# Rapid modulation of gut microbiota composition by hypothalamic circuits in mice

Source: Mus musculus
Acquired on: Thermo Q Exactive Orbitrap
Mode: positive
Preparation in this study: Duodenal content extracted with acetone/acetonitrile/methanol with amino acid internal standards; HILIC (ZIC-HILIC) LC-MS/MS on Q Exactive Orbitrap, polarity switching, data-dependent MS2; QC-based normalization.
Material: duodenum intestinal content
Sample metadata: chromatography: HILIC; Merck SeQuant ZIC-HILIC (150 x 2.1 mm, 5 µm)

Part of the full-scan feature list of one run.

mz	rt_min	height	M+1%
291.1660	18.89	7.3e4	-
87.0441	18.89	6.6e4	-
166.0800	18.89	5.0e4	-
234.1447	18.95	9.0e5	9
177.1023	18.95	3.0e5	-
114.0622	18.95	2.4e5	-
160.0757	18.95	2.0e5	-
256.1266	18.95	2.0e5	-
192.1019	18.95	1.3e5	-
130.1339	18.95	1.1e5	-
638.5718	18.95	9.0e4	-
170.1288	18.95	5.6e4	-
176.1071	18.95	5.3e4	-
172.1331	18.95	5.2e4	-
154.0974	18.95	5.0e4	-
174.1237	18.95	5.0e4	-
373.3137	18.95	4.9e4	-
186.0761	18.95	4.0e4	-
156.0655	18.95	4.0e4	-
384.2053	19.00	5.7e4	-
206.1022	19.00	3.9e4	-
156.1495	19.05	2.7e5	-
114.0993	19.05	6.7e4	-
226.1549	19.05	4.0e4	-
83.0810	19.11	1.2e5	-
114.0553	19.11	8.7e4	-
114.0743	19.11	4.0e4	-
123.0553	19.16	7.2e5	-
109.0761	19.16	1.7e5	-
81.0471	19.16	9.4e4	-
156.1131	19.16	7.0e4	-
152.1070	19.16	5.5e4	-
127.0986	19.16	3.6e4	-
144.9822	19.21	1.1e6	-
168.1230	19.21	1.5e5	-
202.1550	19.21	5.3e4	-
240.9436	19.21	3.9e4	-
114.0337	19.27	7.2e4	-
395.7157	19.27	7.0e4	-
114.0629	19.32	2.2e5	-
